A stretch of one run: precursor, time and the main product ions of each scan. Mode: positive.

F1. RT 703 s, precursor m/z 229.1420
MZ         Abund %
---------------------
117.9599   10
119.9751   14
137.9628   9
145.9520   13
159.9420   9
164.9652   9
184.0042   10
186.9573   13
187.9853   12
188.0433   10
200.9737   9
204.9721   12
208.1023   15
229.1414   100

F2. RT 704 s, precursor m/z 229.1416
MZ         Abund %
---------------------
97.1006    8
109.1008   8
131.9336   8
157.1077   9
171.9921   6
172.0824   5
186.9805   5
189.1162   6
200.9794   11
203.0861   6
204.9677   11
205.0003   7
206.0179   8
229.1436   100

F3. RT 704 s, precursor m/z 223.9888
MZ         Abund %
---------------------
109.9415   12
124.0901   15
132.9597   22
137.9649   27
141.9210   22
141.9601   14
142.9949   13
156.9771   12
157.9759   13
165.9672   13
182.9635   33
200.9429   13
200.9717   100
205.0591   13

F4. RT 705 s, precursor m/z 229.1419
MZ         Abund %
---------------------
108.0395   8
109.0931   8
115.9681   17
132.9943   6
148.9747   6
162.9988   7
163.9614   9
171.9894   7
205.9854   7
206.0257   7
211.1294   14
213.8849   7
222.0166   7
229.1399   100

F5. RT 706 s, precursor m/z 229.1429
MZ         Abund %
---------------------
115.9613   34
118.9651   38
145.9556   54
148.9733   38
163.9676   42
163.9980   38
186.9805   38
189.1148   46
204.9671   46
205.0052   80
205.9780   56
211.1284   100
212.1558   50
217.9915   44

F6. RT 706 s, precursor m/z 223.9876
MZ         Abund %
---------------------
137.9647   21
141.9156   15
141.9370   9
141.9557   17
143.9646   9
155.9734   18
159.9459   10
159.9692   18
173.9777   11
174.9897   11
177.9564   14
200.9712   100
201.9700   10
210.9895   16

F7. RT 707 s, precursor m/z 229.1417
MZ         Abund %
---------------------
80.9490    11
115.9837   14
118.9703   14
119.9749   27
137.9623   9
157.1217   10
163.9667   15
164.9614   9
175.1357   11
186.9506   9
187.9778   9
200.9725   17
203.0096   8
229.1397   100

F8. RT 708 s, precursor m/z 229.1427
MZ         Abund %
---------------------
95.0866    12
135.9647   10
157.1222   15
160.1207   10
162.9451   11
163.9394   16
171.9920   25
181.9793   17
188.1371   10
189.1163   10
191.9986   10
211.0845   10
219.0749   10
229.1430   100

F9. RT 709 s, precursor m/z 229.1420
MZ         Abund %
---------------------
119.9772   8
120.9565   6
145.9278   7
159.0069   9
163.9661   12
171.9940   17
172.9914   7
181.9714   8
186.9824   8
192.9715   6
197.1147   8
207.8983   6
211.1328   8
229.1420   100

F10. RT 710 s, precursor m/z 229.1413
MZ         Abund %
---------------------
148.9713   9
149.0739   9
155.9747   8
157.1249   9
162.9883   10
172.0817   8
177.9605   9
186.9495   21
187.0681   10
187.9866   9
189.1183   10
204.9582   8
205.9940   11
229.1429   100

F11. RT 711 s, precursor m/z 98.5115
MZ         Abund %
---------------------
80.9395    16
87.0014    100
96.0088    29
97.0078    11

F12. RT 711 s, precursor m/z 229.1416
MZ         Abund %
---------------------
102.9457   7
108.0407   8
119.9722   13
125.0361   8
145.9337   7
148.9839   8
163.9655   7
171.9899   11
174.1018   6
174.9866   6
181.9431   6
204.9448   10
211.1123   7
229.1433   100

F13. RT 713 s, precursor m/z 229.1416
MZ         Abund %
---------------------
90.9743    8
101.0828   11
119.9733   23
148.9499   9
171.9935   10
181.9772   7
182.9687   12
186.9461   14
186.9856   13
187.9859   17
211.1308   21
217.0052   11
217.1575   8
229.1408   100

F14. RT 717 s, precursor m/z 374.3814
MZ         Abund %
---------------------
169.8791   4
175.0878   4
238.9070   8
246.2190   7
269.0518   4
287.0656   4
301.6996   4
315.7297   5
320.0127   5
339.9967   4
346.9301   4
350.7113   5
372.3545   6
374.3792   100

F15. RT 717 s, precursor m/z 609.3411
MZ         Abund %
---------------------
109.0253   11
167.9794   12
171.1766   14
191.1792   12
229.2186   24
311.2921   14
344.2537   14
416.2594   12
606.4033   23
606.4255   25
607.3397   22
607.4045   15
607.4537   72
609.3398   100

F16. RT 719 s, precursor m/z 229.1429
MZ         Abund %
---------------------
121.9728   5
141.9819   5
148.9559   6
148.9789   5
149.0771   6
162.9032   6
163.9496   8
163.9646   7
171.9966   5
174.9899   5
182.8956   8
187.0001   7
206.9493   8
229.1425   100

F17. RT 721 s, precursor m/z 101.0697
MZ         Abund %
---------------------
82.9321    3
88.9996    5
90.9458    6
92.0645    6
98.0062    8
101.0701   100

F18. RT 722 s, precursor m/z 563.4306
MZ         Abund %
---------------------
170.1897   3
250.8719   4
301.2115   4
353.2312   3
359.2532   3
369.7581   4
525.2467   3
555.6342   4
560.3917   13
560.5293   6
560.8850   5
561.4085   13
561.4933   7
563.4294   100

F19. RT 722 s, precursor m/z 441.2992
MZ         Abund %
---------------------
184.0735   18
200.9428   11
235.1212   9
300.9725   11
317.2959   15
330.3259   12
350.7910   11
371.8033   14
384.3371   10
420.3316   11
433.6960   10
438.5063   10
439.3520   10
441.2977   100

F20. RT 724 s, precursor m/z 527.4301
MZ         Abund %
---------------------
255.2512   5
261.1247   4
284.0897   5
452.7602   12
507.4040   4
508.4295   6
516.2424   6
524.3733   4
524.4294   3
524.6003   4
524.8665   5
525.4026   7
525.4531   8
527.4312   100

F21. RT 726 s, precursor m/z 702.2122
MZ         Abund %
---------------------
223.0630   73
225.0431   39
285.0107   39
299.0624   39
355.0705   79
356.0707   39
359.0299   49
371.1054   98
429.0852   35
445.1270   36
698.4557   61
698.4993   34
698.9498   100
699.4554   72

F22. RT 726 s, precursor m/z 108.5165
MZ         Abund %
---------------------
80.9380    29
87.0024    20
88.0041    10
90.9034    12
98.0118    4
98.9487    100

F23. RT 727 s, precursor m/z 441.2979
MZ         Abund %
---------------------
139.0767   6
175.1537   6
177.1659   6
181.0824   6
206.1233   5
223.0931   6
233.0813   6
299.0955   6
358.1954   7
393.3711   6
401.0045   6
404.7723   8
439.3717   14
441.3000   100

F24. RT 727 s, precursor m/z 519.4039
MZ         Abund %
---------------------
156.0570   5
265.3071   5
308.9814   5
309.2097   7
343.1737   5
348.3680   5
377.2208   6
444.9313   5
516.3547   5
516.3881   5
516.8691   14
517.3792   10
517.4565   7
519.4035   100

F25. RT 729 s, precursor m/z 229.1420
MZ         Abund %
---------------------
92.9797    5
119.0510   6
119.1067   6
144.9887   6
145.0800   6
145.9575   7
148.0830   7
158.9705   7
162.1064   6
171.9928   14
181.9725   7
184.0143   7
198.1461   6
229.1427   100

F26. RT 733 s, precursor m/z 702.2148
MZ         Abund %
---------------------
167.0543   31
223.0659   76
225.0428   47
285.0110   49
297.0849   52
299.0625   82
355.0712   100
356.0672   40
359.0273   43
371.1035   94
373.1058   27
429.0934   46
430.0938   33
445.1182   58

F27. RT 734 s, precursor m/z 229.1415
MZ         Abund %
---------------------
97.0655    7
109.0929   5
109.9486   5
145.9555   9
148.9857   10
163.9612   11
172.0810   6
181.9764   7
185.0153   6
186.9760   7
200.9741   6
211.1217   10
213.1626   8
229.1419   100

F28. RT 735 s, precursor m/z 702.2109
MZ         Abund %
---------------------
223.0666   53
225.0446   33
285.0094   28
297.0763   23
299.0629   80
300.0612   18
355.0715   100
356.0730   51
359.0300   42
371.1019   94
372.1016   51
429.0853   38
445.1216   64
446.1233   18

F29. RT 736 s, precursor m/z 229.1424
MZ         Abund %
---------------------
80.9448    12
119.0235   7
124.0872   8
124.9596   5
125.9644   8
129.9929   8
132.9812   5
148.9593   6
148.9770   5
163.9058   5
163.9655   13
186.9850   8
204.9933   9
229.1405   100

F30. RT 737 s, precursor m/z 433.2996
MZ         Abund %
---------------------
179.0027   12
180.9800   10
194.9978   21
196.9738   6
197.0124   34
198.0090   7
198.9948   10
210.9923   5
213.0097   16
214.9889   12
229.0011   19
247.0124   9
267.0902   7
433.2995   100

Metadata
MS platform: maXis
Run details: run type: blank
Data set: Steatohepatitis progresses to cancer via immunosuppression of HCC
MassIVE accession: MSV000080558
